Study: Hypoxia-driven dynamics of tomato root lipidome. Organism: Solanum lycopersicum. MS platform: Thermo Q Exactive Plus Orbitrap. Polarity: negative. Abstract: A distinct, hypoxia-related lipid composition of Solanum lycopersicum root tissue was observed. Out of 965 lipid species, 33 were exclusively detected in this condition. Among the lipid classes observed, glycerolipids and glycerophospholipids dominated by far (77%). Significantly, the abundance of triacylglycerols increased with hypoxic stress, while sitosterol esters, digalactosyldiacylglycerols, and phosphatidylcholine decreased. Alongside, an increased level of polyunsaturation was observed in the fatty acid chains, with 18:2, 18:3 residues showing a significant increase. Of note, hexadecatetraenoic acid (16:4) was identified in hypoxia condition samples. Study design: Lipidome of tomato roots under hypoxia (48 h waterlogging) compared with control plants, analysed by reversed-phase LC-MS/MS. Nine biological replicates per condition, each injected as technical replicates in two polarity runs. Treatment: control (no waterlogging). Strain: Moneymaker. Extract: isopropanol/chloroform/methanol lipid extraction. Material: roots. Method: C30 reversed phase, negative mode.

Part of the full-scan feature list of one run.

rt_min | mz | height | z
3.07 | 425.2574 | 6.8e4 | -
3.08 | 821.4174 | 7.9e4 | -
3.08 | 634.2665 | 6.6e4 | 1
3.10 | 295.2276 | 1.8e5 | 1
3.10 | 151.9877 | 6.3e4 | -
3.12 | 219.0681 | 9.6e4 | -
3.12 | 144.8666 | 9.0e4 | -
3.13 | 146.9221 | 1.6e5 | -
3.13 | 524.2987 | 9.0e4 | -
3.13 | 386.1972 | 6.4e4 | -
3.17 | 554.3458 | 4.8e5 | 1
3.19 | 134.9204 | 1.3e5 | -
3.20 | 261.9139 | 1.2e5 | -
3.24 | 340.8593 | 9.8e4 | -
3.24 | 343.8519 | 7.7e4 | -
3.24 | 363.9433 | 7.0e4 | 1
3.25 | 466.2934 | 3.7e5 | -
3.25 | 341.8570 | 2.5e5 | -
3.25 | 342.8546 | 2.2e5 | -
3.25 | 557.3582 | 9.6e4 | -
3.26 | 117.0543 | 6.2e4 | -
3.29 | 187.0966 | 5.0e5 | 1
3.29 | 173.0809 | 2.8e5 | -
3.29 | 293.1757 | 2.5e5 | 1
3.29 | 131.0336 | 1.7e5 | -
3.29 | 121.0280 | 1.7e5 | -
3.29 | 117.0178 | 1.3e5 | -
3.29 | 467.2969 | 1.0e5 | -
3.29 | 145.0858 | 9.9e4 | -
3.29 | 128.9272 | 8.5e4 | -
3.29 | 131.0699 | 7.8e4 | -
3.29 | 112.9448 | 7.5e4 | -
3.29 | 718.4298 | 7.5e4 | 1
3.29 | 219.2768 | 7.1e4 | -
3.29 | 201.1123 | 6.3e4 | -
3.31 | 159.0651 | 1.5e5 | -
3.31 | 163.0237 | 1.2e5 | -
3.31 | 221.0813 | 1.0e5 | -
3.31 | 186.1126 | 9.7e4 | -
3.31 | 112.9459 | 8.0e4 | -
3.31 | 112.9800 | 7.2e4 | -
3.31 | 129.0179 | 7.1e4 | -
3.31 | 137.0231 | 6.7e4 | -
3.34 | 179.8913 | 2.1e5 | -
3.34 | 144.8654 | 9.5e4 | -
3.36 | 257.9083 | 4.0e5 | -
3.36 | 136.8903 | 3.9e5 | -
3.36 | 293.8696 | 2.7e5 | -
3.36 | 213.9179 | 1.4e5 | -
3.36 | 135.8935 | 1.4e5 | -
3.36 | 219.0140 | 9.6e4 | -
3.36 | 132.8989 | 7.3e4 | -
3.37 | 113.9874 | 3.1e5 | -
3.37 | 197.8070 | 3.1e5 | -
3.37 | 195.8100 | 2.3e5 | -
3.37 | 279.0720 | 2.0e5 | -
3.37 | 319.8169 | 9.7e4 | -
3.37 | 112.9802 | 9.1e4 | -
3.37 | 158.9897 | 7.4e4 | -
3.37 | 277.8745 | 6.7e4 | -
3.37 | 116.0339 | 6.4e4 | -
3.39 | 163.8962 | 1.0e5 | -
3.39 | 144.9788 | 9.5e4 | -
3.39 | 295.8665 | 8.7e4 | -
3.40 | 181.8884 | 7.7e4 | -
3.42 | 134.9205 | 1.5e5 | -
3.42 | 144.9164 | 1.0e5 | -
3.42 | 115.9151 | 9.8e4 | -
3.42 | 294.8693 | 6.8e4 | -
3.43 | 117.9348 | 5.3e5 | -
3.43 | 115.9595 | 8.6e4 | -
3.43 | 144.8672 | 7.1e4 | -
3.44 | 113.0229 | 1.2e5 | -
3.45 | 128.0339 | 1.1e5 | -
3.51 | 115.9156 | 8.3e4 | -
3.52 | 130.9276 | 2.5e5 | -
3.54 | 144.9168 | 9.6e4 | -
3.55 | 117.9349 | 5.2e5 | -
3.55 | 117.9176 | 4.4e5 | -
3.55 | 100.9244 | 3.4e5 | -
3.55 | 115.8786 | 9.2e4 | -
3.57 | 131.9143 | 3.1e5 | -
3.58 | 115.9158 | 9.5e4 | -
3.58 | 115.9603 | 9.5e4 | -
3.58 | 144.9795 | 9.1e4 | -
3.58 | 131.0336 | 9.0e4 | -
3.59 | 113.0231 | 7.1e4 | -
3.63 | 115.8793 | 8.7e4 | -
3.63 | 144.8663 | 8.7e4 | -
3.65 | 131.9143 | 3.3e5 | -
3.65 | 144.9165 | 1.0e5 | -
3.66 | 101.9322 | 3.7e5 | -
3.67 | 101.9399 | 2.1e5 | -
3.67 | 144.9281 | 1.1e5 | -
3.67 | 115.9592 | 9.5e4 | -
3.67 | 835.4330 | 8.6e4 | 1
3.68 | 117.9176 | 4.0e5 | -
3.68 | 115.9150 | 1.0e5 | -
3.68 | 193.9304 | 6.4e4 | -
3.70 | 100.9244 | 3.3e5 | -
